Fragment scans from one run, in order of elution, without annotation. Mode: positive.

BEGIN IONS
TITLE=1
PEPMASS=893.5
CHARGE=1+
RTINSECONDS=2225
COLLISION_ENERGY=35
389.2 4
488.3 5
670.5 16
688.4 9
761.3 5
784.4 10
785.5 7
802.6 8
827.3 5
828.4 9
858.5 9
862.4 4
870.8 13
874.3 15
875.5 100
876.6 39
878.1 8
883.5 5
END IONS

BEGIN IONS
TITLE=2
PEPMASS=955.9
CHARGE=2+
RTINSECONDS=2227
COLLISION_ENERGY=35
447.3 3
690.5 7
749.3 3
761.5 3
777.6 10
778.6 4
881.1 7
881.8 3
890.2 100
891.4 4
937.6 7
938.6 11
1030.6 3
1116.5 3
1134.4 3
1521.6 3
1778.8 14
1779.9 9
END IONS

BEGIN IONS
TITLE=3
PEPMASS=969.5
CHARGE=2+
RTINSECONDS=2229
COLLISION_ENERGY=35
538.4 17
902.0 14
911.1 13
911.8 17
933.2 13
937.6 22
942.4 14
946.7 16
948.0 24
951.0 24
951.8 37
1063.9 21
1177.6 16
1329.5 21
1400.6 45
1401.6 25
1610.9 100
1611.8 78
END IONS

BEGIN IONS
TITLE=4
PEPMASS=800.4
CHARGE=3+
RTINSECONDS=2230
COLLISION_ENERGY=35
424.4 5
720.3 5
738.0 15
744.1 17
763.9 5
773.6 4
780.1 5
782.0 10
782.9 7
788.4 5
789.0 4
951.1 19
951.8 6
979.9 100
1029.1 14
1029.7 6
1079.8 13
1115.5 26
END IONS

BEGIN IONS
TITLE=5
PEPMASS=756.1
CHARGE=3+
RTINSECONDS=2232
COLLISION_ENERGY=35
617.3 25
631.0 25
638.9 49
691.6 30
709.7 26
718.1 27
733.8 27
737.2 57
738.3 100
739.2 31
744.5 75
746.6 35
825.6 24
961.5 60
995.4 31
1021.0 25
1051.7 24
1060.7 32
END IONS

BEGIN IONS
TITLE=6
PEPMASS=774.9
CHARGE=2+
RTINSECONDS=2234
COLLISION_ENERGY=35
572.6 53
652.9 21
654.2 33
660.0 22
661.0 16
710.5 17
714.0 22
728.1 15
730.3 16
738.1 14
743.9 19
753.7 22
755.5 35
756.6 69
757.4 39
921.0 22
1143.8 100
1144.7 37
END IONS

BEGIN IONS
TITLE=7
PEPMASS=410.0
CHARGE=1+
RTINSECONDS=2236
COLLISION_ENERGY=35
156.0 7
184.1 19
185.5 2
186.1 26
200.0 21
210.0 3
215.9 2
232.1 95
264.0 28
265.0 45
266.0 100
280.1 2
350.0 62
351.2 2
368.0 2
391.1 8
392.0 8
393.0 6
END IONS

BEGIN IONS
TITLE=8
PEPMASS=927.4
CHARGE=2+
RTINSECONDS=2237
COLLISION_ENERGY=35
445.3 43
623.2 31
747.4 65
802.5 25
889.6 65
890.6 24
894.4 79
960.6 93
961.6 26
965.5 62
1107.6 100
1108.7 41
1244.7 58
1245.7 25
1294.7 27
1409.7 65
1410.7 42
1508.7 25
END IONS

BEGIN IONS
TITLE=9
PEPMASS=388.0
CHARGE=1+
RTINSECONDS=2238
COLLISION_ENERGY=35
124.0 1
210.0 100
310.1 2
327.4 2
328.0 8
369.9 35
371.0 3
END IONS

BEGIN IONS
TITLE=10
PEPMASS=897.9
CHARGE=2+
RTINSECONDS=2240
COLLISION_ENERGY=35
447.3 24
633.5 13
690.5 38
691.6 12
774.2 8
777.5 100
778.4 27
880.3 35
881.2 8
887.5 8
1000.4 39
1001.5 14
1003.7 11
1018.4 16
1087.5 12
1330.6 10
1331.7 8
1348.6 8
END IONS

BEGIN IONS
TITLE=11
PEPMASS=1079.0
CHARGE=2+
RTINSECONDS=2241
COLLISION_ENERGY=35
685.0 13
802.5 13
916.6 13
947.5 33
948.6 20
964.6 61
1034.4 13
1038.7 17
1041.6 15
1060.7 100
1061.6 49
1062.5 17
1190.6 23
1192.8 14
1193.6 83
1208.7 20
1209.6 19
1262.8 13
END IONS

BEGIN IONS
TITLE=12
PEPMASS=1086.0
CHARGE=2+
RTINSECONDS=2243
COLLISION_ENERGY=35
893.5 4
939.0 3
946.5 8
947.6 4
964.6 100
1007.6 3
1039.7 4
1048.6 6
1068.1 4
1068.8 5
1189.6 24
1190.6 14
1207.0 10
1207.6 93
1278.7 4
1595.8 4
1694.8 13
1895.0 3
END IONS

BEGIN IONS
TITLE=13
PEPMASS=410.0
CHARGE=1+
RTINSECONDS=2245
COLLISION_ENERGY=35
156.0 6
184.0 17
186.0 30
200.0 25
210.1 4
216.0 2
232.1 100
264.1 29
265.1 44
266.0 92
280.1 2
295.9 2
350.1 65
351.0 2
367.9 3
391.1 7
392.1 9
393.1 7
END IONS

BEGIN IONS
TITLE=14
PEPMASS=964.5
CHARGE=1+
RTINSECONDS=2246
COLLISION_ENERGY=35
389.2 62
488.3 49
571.2 25
575.4 28
669.7 16
670.4 97
688.5 45
784.6 36
785.5 51
802.5 60
854.4 34
871.5 56
872.5 63
889.5 64
929.5 20
945.9 18
946.6 100
947.5 86
END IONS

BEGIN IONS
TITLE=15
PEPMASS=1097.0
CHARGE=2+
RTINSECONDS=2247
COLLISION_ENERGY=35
499.4 6
950.2 7
964.5 19
986.6 100
987.6 14
991.2 8
1016.2 6
1059.9 10
1078.6 7
1079.8 32
1189.6 17
1190.6 15
1207.5 24
1229.6 34
1230.7 9
1300.8 6
1694.7 6
1716.9 11
END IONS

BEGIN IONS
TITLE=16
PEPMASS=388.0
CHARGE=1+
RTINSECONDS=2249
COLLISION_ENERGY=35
124.0 1
191.9 2
210.0 100
310.0 1
327.5 2
328.1 9
370.0 37
371.1 2
END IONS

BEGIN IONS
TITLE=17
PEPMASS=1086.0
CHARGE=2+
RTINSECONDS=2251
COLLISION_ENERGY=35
802.5 3
893.5 4
946.5 8
947.6 4
964.5 100
1007.5 3
1048.6 9
1067.7 2
1068.5 7
1164.6 3
1189.6 24
1190.6 14
1207.5 98
1278.7 5
1595.8 3
1676.8 2
1694.8 12
1895.1 4
END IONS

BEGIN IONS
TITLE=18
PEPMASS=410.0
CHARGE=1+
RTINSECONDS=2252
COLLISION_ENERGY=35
155.9 6
170.1 1
184.1 19
186.1 30
199.9 22
210.1 4
232.0 98
234.0 1
246.1 1
264.0 25
265.0 41
266.0 100
280.1 1
350.0 63
368.1 1
391.1 4
392.1 4
393.2 5
END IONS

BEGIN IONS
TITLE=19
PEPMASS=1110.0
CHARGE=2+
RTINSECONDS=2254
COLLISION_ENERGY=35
668.5 23
802.8 18
811.8 100
990.4 16
1078.9 21
1087.6 33
1088.5 21
1092.0 36
1092.7 20
1174.6 19
1275.7 18
1438.8 35
1439.7 17
1551.9 59
1552.9 33
1714.9 28
1715.9 18
1986.0 17
END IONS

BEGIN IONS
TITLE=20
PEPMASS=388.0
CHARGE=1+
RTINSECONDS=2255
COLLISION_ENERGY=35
123.9 2
191.9 2
210.0 100
310.0 1
328.0 9
370.1 33
371.1 2
END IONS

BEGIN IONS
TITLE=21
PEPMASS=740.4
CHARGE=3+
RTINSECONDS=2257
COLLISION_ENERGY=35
404.6 23
626.0 22
629.2 29
638.4 36
668.4 43
709.1 24
710.7 100
718.2 29
722.1 58
722.8 37
728.1 45
776.4 50
781.4 53
908.5 25
927.9 31
993.6 50
1002.9 34
1003.6 32
END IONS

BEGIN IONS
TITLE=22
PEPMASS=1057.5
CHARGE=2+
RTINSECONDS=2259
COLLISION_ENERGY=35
802.4 4
889.6 17
890.5 6
893.4 5
907.5 85
938.9 4
1004.9 4
1007.5 4
1020.6 5
1039.6 10
1040.5 6
1094.5 4
1189.6 24
1190.6 14
1207.6 100
1221.8 4
1694.8 10
1894.8 3
END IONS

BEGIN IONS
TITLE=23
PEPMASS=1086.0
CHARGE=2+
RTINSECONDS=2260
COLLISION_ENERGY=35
893.3 5
939.1 3
946.5 9
947.6 5
964.5 100
996.3 3
1039.8 4
1048.6 8
1067.9 7
1068.8 8
1164.8 3
1189.6 25
1190.6 14
1207.6 97
1278.7 6
1467.7 3
1694.7 15
1895.0 3
END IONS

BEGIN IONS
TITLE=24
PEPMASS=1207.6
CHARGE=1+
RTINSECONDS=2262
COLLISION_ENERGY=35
773.3 3
988.6 4
1004.6 4
1006.6 3
1075.5 5
1093.4 3
1094.4 3
1144.3 3
1145.3 4
1154.6 6
1161.1 3
1162.0 3
1171.6 21
1172.8 10
1179.6 4
1188.3 6
1189.6 100
1190.6 36
END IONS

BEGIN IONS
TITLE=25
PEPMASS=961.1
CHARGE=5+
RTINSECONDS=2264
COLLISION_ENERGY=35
328.2 2
538.6 3
903.4 28
1042.1 2
1074.7 2
1076.5 3
1117.5 2
1144.2 9
1148.6 13
1193.5 2
1204.2 100
1237.0 3
1266.0 3
1266.7 2
1304.4 7
1327.8 2
1384.7 7
1594.7 18
END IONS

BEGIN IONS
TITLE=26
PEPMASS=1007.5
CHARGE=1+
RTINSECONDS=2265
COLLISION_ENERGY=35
573.3 4
662.6 18
773.5 6
791.6 94
795.5 6
878.5 4
894.5 4
946.8 4
954.5 4
962.2 10
963.2 8
963.9 15
972.5 26
984.9 5
988.9 24
989.6 100
990.6 94
992.1 6
END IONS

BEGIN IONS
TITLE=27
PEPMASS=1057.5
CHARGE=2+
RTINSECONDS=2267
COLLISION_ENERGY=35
802.6 4
889.6 12
890.5 4
893.4 5
907.5 90
939.0 4
1005.0 4
1007.6 4
1020.5 4
1039.4 7
1040.2 4
1107.4 3
1189.6 17
1190.6 10
1207.5 100
1221.8 5
1595.5 3
1694.7 14
END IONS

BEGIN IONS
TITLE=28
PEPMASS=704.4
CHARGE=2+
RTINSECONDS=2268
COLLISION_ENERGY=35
288.3 14
435.4 20
549.5 50
602.5 45
611.5 14
614.6 21
662.4 28
672.1 18
673.3 13
685.7 34
686.7 100
791.6 13
859.4 32
906.6 39
973.5 13
1007.8 62
1120.5 16
1233.4 14
END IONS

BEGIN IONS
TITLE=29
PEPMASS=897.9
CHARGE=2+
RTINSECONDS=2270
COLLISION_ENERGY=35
447.3 19
633.4 11
690.4 37
759.5 8
774.5 7
777.6 100
869.3 7
871.1 7
872.6 9
876.9 7
879.8 27
880.7 14
1000.4 42
1003.6 12
1018.5 16
1087.6 9
1105.4 7
1330.6 18
END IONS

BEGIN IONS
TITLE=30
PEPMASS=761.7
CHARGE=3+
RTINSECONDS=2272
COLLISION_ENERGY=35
597.1 22
606.1 30
653.4 24
654.1 11
662.5 29
741.6 13
750.0 31
750.7 46
846.5 12
961.5 60
962.5 18
1004.7 17
1013.0 21
1013.6 14
1052.3 12
1060.8 38
1069.8 100
1074.6 18
END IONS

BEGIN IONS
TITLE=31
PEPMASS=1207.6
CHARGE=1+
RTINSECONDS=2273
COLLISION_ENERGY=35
681.5 4
794.8 4
894.6 5
913.6 5
915.4 5
1075.6 7
1093.7 5
1119.0 4
1144.0 5
1145.2 5
1162.6 5
1171.4 13
1172.6 18
1179.3 5
1180.6 4
1189.0 22
1189.7 100
1190.6 38
END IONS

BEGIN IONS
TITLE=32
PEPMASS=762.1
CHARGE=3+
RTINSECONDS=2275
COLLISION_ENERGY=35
596.8 17
605.9 32
653.4 36
662.5 31
720.0 14
741.7 13
744.6 20
750.5 93
846.6 13
961.6 75
962.6 22
1004.8 16
1012.9 18
1013.7 14
1061.0 57
1069.2 20
1069.9 100
1074.6 23
END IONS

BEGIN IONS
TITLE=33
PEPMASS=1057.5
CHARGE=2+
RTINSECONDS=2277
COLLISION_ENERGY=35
420.4 3
848.0 3
889.7 12
893.4 5
907.5 80
939.0 7
942.9 3
1004.9 4
1007.5 4
1020.6 5
1031.1 4
1039.8 15
1094.5 4
1189.6 21
1190.6 14
1207.5 100
1221.5 4
1694.7 12
END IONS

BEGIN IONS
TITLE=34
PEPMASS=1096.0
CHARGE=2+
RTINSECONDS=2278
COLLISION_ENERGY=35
420.5 11
608.5 19
695.5 22
808.6 24
923.6 13
980.2 13
994.6 16
1025.6 9
1055.4 9
1073.2 9
1074.0 12
1077.6 100
1078.6 35
1166.7 27
1280.8 30
1427.9 54
1540.9 14
1655.9 13
END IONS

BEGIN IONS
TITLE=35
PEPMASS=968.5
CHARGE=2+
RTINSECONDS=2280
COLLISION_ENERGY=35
328.3 18
538.4 10
903.5 16
910.1 21
911.5 10
946.5 11
947.4 18
950.6 24
1185.4 11
1210.4 35
1211.3 16
1215.2 24
1216.1 12
1398.6 36
1399.7 24
1608.3 13
1608.9 100
1609.8 60
END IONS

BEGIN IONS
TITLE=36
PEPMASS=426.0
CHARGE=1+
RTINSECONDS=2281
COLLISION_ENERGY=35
230.0 5
232.0 4
250.0 18
258.0 8
264.0 6
265.0 3
290.0 8
291.9 5
296.0 7
310.0 13
318.1 4
331.9 3
335.0 8
350.1 4
366.0 100
383.9 11
407.1 11
408.1 11
END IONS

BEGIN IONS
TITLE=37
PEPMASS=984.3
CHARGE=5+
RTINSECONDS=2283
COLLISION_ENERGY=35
911.3 14
927.7 11
928.4 10
932.4 97
967.9 25
1013.4 21
1051.1 9
1080.4 49
1113.3 18
1156.1 7
1175.5 7
1176.6 10
1177.7 7
1193.5 20
1194.6 8
1236.9 15
1242.3 29
1243.0 100
END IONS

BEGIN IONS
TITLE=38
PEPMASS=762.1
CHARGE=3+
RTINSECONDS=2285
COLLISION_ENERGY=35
596.3 16
605.6 31
653.1 16
662.4 18
741.4 16
743.6 19
744.3 33
749.6 22
750.4 86
846.5 13
961.6 53
962.6 16
1004.2 15
1012.9 27
1051.8 15
1060.6 57
1069.4 100
1074.8 15
END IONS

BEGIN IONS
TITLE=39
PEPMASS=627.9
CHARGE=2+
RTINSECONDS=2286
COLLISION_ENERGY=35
247.1 25
375.4 80
463.8 26
488.5 21
507.1 15
545.4 22
601.6 28
609.0 35
610.1 43
619.0 47
730.5 50
749.2 14
767.3 38
862.6 54
880.5 92
944.7 48
1008.4 100
1107.6 92
END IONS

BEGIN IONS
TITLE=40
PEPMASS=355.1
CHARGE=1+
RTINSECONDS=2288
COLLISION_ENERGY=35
267.0 100
269.0 2
285.0 16
326.9 2
336.4 2
337.1 6
338.2 1
339.0 4
END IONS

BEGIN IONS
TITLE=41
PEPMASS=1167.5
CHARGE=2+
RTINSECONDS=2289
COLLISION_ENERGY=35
714.5 13
771.5 100
772.7 24
870.7 34
1001.6 29
1114.8 24
1145.1 18
1149.8 62
1201.7 16
1446.6 19
1460.8 15
1464.7 24
1545.9 35
1546.7 17
1563.6 66
1564.8 22
1575.9 31
1675.3 17
END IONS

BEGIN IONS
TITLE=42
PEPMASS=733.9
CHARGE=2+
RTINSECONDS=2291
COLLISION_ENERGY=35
536.8 6
575.5 20
579.2 17
609.8 12
611.8 6
618.9 21
620.3 11
645.4 11
650.7 12
654.5 32
659.4 51
668.4 100
707.4 6
716.2 10
921.5 13
973.5 8
1034.6 18
1149.6 10
END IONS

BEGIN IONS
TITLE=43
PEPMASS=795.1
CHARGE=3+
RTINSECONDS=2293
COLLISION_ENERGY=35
424.2 6
442.2 3
481.3 2
681.2 3
709.0 2
732.7 21
738.6 9
765.7 2
774.8 2
776.7 2
783.3 4
943.3 25
971.8 100
1021.3 24
1071.8 17
1098.4 9
1106.8 4
1107.4 33
END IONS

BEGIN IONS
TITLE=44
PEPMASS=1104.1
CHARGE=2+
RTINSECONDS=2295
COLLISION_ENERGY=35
933.9 28
974.9 22
983.5 19
1030.0 17
1038.9 25
1039.7 22
1048.0 88
1049.7 17
1055.0 20
1072.4 29
1073.4 19
1078.8 16
1081.6 46
1085.9 26
1086.6 71
1087.5 100
1090.0 29
1090.9 32
END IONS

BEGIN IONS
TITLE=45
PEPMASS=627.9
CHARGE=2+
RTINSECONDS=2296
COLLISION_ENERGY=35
247.2 22
375.3 52
387.2 21
513.0 29
581.2 20
606.9 20
608.1 19
609.3 100
610.3 78
618.8 56
730.5 37
767.5 21
862.4 32
880.6 61
944.6 34
1008.6 62
1107.2 16
1107.9 45
END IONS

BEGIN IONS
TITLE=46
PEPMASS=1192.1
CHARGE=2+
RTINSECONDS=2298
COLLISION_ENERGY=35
943.2 54
971.5 57
972.2 41
1100.6 36
1107.4 45
1171.7 75
1172.7 31
1173.9 32
1174.6 42
1286.7 32
1417.6 32
1488.8 100
1489.8 48
1674.9 50
1675.9 35
1885.1 31
1942.0 51
1943.0 40
END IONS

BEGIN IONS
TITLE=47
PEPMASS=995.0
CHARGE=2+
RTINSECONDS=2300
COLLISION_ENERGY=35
412.3 5
533.3 89
534.4 10
646.4 7
789.7 31
839.2 6
863.5 6
977.7 7
1126.6 12
1229.6 5
1254.6 12
1343.7 11
1357.7 7
1438.9 6
1456.8 100
1457.9 38
1577.8 72
1579.0 27
END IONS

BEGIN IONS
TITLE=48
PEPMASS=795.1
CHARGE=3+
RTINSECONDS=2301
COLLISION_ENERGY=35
424.2 7
442.2 4
481.4 3
681.4 3
732.6 23
738.3 4
739.0 4
776.7 4
777.6 3
783.3 6
943.2 24
971.8 100
972.7 3
1021.3 20
1071.6 11
1072.3 5
1098.4 10
1107.4 34
END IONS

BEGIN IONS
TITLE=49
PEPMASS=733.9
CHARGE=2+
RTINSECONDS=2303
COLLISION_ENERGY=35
554.6 10
575.4 20
579.3 17
609.9 11
611.8 8
618.9 26
620.4 15
645.4 13
650.4 8
651.0 10
654.4 27
659.4 56
668.5 100
715.5 13
716.4 13
921.5 10
1034.7 17
1149.7 10
END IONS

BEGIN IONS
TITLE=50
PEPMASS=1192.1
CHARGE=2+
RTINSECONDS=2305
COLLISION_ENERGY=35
943.2 41
971.7 70
1043.7 30
1071.6 29
1100.7 31
1107.3 34
1171.7 70
1172.7 46
1173.9 100
1174.7 59
1175.6 27
1417.8 30
1488.8 68
1489.8 41
1674.8 59
1884.9 29
1942.0 47
1943.0 34
END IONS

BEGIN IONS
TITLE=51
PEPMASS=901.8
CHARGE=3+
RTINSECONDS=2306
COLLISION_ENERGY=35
725.5 29
847.1 15
866.3 26
870.5 100
875.3 70
876.1 21
880.7 14
883.6 42
884.5 36
890.3 42
925.2 15
981.8 60
1031.2 24
1031.9 18
1095.2 14
1095.8 13
1221.7 18
1237.8 33
END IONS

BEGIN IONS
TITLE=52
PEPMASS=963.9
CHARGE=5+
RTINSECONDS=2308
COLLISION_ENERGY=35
595.2 4
670.6 4
903.2 26
903.8 4
945.5 4
946.4 14
947.4 7
1041.4 4
1063.4 6
1076.5 6
1147.5 13
1152.0 20
1177.4 4
1203.7 100
1204.4 88
1242.0 6
1308.5 9
1320.8 5
END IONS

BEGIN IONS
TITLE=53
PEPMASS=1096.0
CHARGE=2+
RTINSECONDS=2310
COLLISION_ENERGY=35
624.4 33
711.4 53
824.4 40
877.4 21
939.5 40
1010.6 44
1064.6 21
1077.6 71
1078.7 100
1182.7 61
1296.7 67
1297.7 23
1427.7 26
1443.7 98
1444.8 45
1556.9 29
1671.9 48
1672.9 22
END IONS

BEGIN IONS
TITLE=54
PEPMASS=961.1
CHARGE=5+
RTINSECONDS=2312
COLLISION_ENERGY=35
746.4 6
902.8 6
903.5 35
911.8 9
943.6 5
1144.3 22
1147.7 8
1148.7 31
1168.9 6
1199.7 14
1203.7 44
1204.4 100
1237.2 7
1266.1 6
1303.8 8
1304.4 7
1384.6 5
1594.8 19
END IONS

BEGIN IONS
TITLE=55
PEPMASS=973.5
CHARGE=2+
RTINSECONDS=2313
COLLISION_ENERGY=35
755.3 4
802.7 23
838.3 10
868.5 13
886.5 4
913.6 100
914.7 21
997.5 7
1015.6 33
1016.6 9
1033.5 12
1060.7 30
1061.8 6
1173.7 9
1320.7 20
1321.9 7
1603.9 9
1604.9 4
END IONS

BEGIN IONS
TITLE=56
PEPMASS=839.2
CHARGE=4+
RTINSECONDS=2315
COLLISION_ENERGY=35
379.9 11
758.6 74
759.6 15
764.7 19
770.7 100
808.4 47
821.5 27
825.6 28
826.3 96
854.4 13
860.4 35
866.6 11
896.6 18
987.7 13
998.9 21
1200.5 12
1298.8 20
1299.5 11
END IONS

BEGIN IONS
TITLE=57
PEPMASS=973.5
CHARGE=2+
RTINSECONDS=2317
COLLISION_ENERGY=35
802.7 24
838.2 12
868.5 14
873.5 5
886.5 6
913.6 100
914.6 21
997.6 7
1015.6 33
1016.7 9
1033.6 11
1060.7 35
1061.7 8
1173.7 10
1320.8 24
1321.8 6
1603.9 9
1605.0 5
END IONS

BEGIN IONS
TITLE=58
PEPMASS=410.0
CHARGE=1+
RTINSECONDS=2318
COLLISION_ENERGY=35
156.0 6
170.1 1
184.0 17
186.0 29
200.1 22
210.0 4
232.0 100
264.0 28
265.1 45
266.1 99
295.6 1
324.1 1
350.0 55
350.9 2
381.9 1
391.0 7
392.1 7
393.1 5
END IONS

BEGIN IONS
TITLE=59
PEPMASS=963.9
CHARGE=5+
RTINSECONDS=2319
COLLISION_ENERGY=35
746.7 7
903.2 22
911.1 5
942.6 10
946.5 5
1055.6 7
1063.5 6
1064.2 7
1147.5 9
1152.0 14
1168.9 7
1169.6 5
1177.3 5
1204.0 100
1241.8 5
1308.8 4
1320.5 9
1321.5 7
END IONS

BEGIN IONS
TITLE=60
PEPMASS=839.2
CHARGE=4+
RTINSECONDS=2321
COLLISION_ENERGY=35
379.9 20
724.8 24
758.5 99
770.7 92
808.3 67
817.3 19
820.6 66
821.7 57
822.6 25
824.8 20
826.0 100
826.8 25
860.2 50
896.5 25
998.9 29
1199.7 69
1200.5 28
1298.9 41
END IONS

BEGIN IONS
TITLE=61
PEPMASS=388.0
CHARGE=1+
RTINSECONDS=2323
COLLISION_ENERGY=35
124.0 1
192.0 1
192.9 1
210.0 100
309.9 1
327.9 9
352.2 2
359.6 1
369.5 12
370.1 35
371.2 4
END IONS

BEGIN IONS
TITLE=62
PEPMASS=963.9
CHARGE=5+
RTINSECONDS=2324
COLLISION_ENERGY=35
604.0 6
653.4 7
746.4 10
747.2 6
902.9 6
903.6 21
911.1 7
911.8 9
937.9 6
942.0 5
1083.1 5
1147.7 12
1152.2 16
1172.4 6
1203.4 6
1204.2 100
1241.9 5
1308.9 7
END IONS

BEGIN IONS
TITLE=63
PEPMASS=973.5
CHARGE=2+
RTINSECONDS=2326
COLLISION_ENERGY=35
755.5 5
802.7 22
838.3 10
868.5 14
873.6 5
886.5 5
913.6 100
914.6 19
997.6 5
1015.6 31
1016.6 7
1033.5 12
1060.6 34
1061.8 7
1173.6 10
1320.8 18
1321.8 9
1603.8 11
END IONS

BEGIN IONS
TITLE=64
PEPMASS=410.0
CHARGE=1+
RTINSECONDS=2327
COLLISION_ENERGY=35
156.0 7
184.0 17
186.0 31
200.1 26
210.1 4
232.0 100
264.0 27
265.0 45
266.0 99
296.1 2
350.0 57
351.1 3
365.2 2
368.3 2
381.2 2
391.0 12
392.0 11
393.0 7
END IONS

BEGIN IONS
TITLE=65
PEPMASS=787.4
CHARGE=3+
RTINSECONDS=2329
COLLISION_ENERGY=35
720.3 12
723.9 4
725.5 7
726.3 100
727.2 3
730.5 24
731.5 3
734.4 6
735.1 4
756.1 4
767.4 4
768.9 4
769.7 5
770.6 3
816.2 10
882.5 3
893.5 12
1088.9 24
END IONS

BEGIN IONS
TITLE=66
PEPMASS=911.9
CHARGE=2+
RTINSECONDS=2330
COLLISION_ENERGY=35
447.3 27
690.6 24
777.6 82
875.1 17
879.7 19
880.7 17
884.8 20
889.0 23
890.6 22
893.3 62
894.1 100
933.4 20
1028.5 29
1046.4 71
1086.6 24
1133.4 17
1376.1 24
1376.8 28
END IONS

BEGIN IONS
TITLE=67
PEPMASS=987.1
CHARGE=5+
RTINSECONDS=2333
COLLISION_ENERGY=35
911.1 9
927.9 17
932.3 68
946.5 7
967.8 28
968.8 8
994.4 7
1013.5 14
1074.4 6
1080.3 34
1113.2 16
1125.4 6
1181.0 7
1189.6 9
1190.6 7
1207.6 16
1236.8 17
1242.7 100
END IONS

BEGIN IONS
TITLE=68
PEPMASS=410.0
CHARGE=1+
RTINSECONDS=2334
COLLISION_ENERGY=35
156.1 6
170.0 2
184.0 17
186.1 31
200.1 26
210.1 4
232.0 97
263.9 32
264.9 39
266.0 100
324.1 2
350.1 58
351.2 3
361.1 3
368.1 2
391.1 9
392.1 10
393.1 7
END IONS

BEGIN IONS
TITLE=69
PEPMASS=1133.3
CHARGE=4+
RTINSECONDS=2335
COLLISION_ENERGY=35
1076.3 18
1080.5 16
1081.1 16
1113.3 12
1114.0 39
1115.4 13
1175.7 13
1214.3 12
1237.7 14
1261.2 10
1314.4 23
1347.8 15
1348.6 32
1426.5 16
1434.8 11
1440.7 100
1669.7 53
1670.7 28
END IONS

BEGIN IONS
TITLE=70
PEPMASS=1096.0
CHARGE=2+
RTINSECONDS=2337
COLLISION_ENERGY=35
608.4 29
695.5 59
808.5 38
923.6 34
994.6 43
1064.4 34
1077.6 36
1078.6 75
1166.6 49
1280.7 65
1281.7 27
1427.8 100
1428.8 55
1443.6 25
1540.7 27
1655.9 48
1656.8 28
1754.8 23
END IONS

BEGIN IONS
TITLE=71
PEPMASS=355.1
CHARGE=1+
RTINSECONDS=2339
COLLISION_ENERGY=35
267.0 100
269.0 2
284.3 3
285.0 14
327.1 1
336.5 2
337.1 5
338.6 2
339.2 3
END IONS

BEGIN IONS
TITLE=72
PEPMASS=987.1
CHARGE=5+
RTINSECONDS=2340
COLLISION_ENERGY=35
911.3 16
928.2 20
932.4 100
946.5 10
967.5 12
968.3 24
969.5 9
1013.6 24
1051.4 12
1080.3 45
1113.2 20
1189.6 11
1190.5 12
1207.6 21
1236.6 13
1237.2 9
1242.7 94
1243.3 33
END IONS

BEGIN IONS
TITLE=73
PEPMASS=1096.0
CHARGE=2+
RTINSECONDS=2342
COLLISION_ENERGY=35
695.5 54
808.5 47
923.5 37
994.5 40
1063.9 28
1064.7 29
1077.6 84
1078.6 100
1166.7 66
1182.6 27
1280.7 45
1281.7 62
1427.8 92
1428.8 90
1443.7 39
1444.7 33
1655.8 40
1656.9 34
END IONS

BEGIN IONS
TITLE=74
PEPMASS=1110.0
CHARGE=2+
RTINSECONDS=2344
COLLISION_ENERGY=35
668.5 18
802.8 16
811.5 100
812.3 68
1045.7 11
1078.9 14
1088.5 12
1091.3 13
1091.9 36
1092.7 51
1257.8 14
1275.7 17
1438.7 20
1439.7 16
1551.7 40
1552.9 27
1714.8 14
1986.1 13
END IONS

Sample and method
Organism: Homo sapiens
Instrument: Thermo LTQ XL
Run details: material: sweat; method: gel loaded with 2ug_Protein; treatment: exercise on treadmill; fraction: gel slice G; chromatography: Reversed phase; Easy-Spray PepMap 50µm x 150µm, 100Å, 2µm
Project: The in-gel proteomic characterization of exercise-induced sweat - (part III)
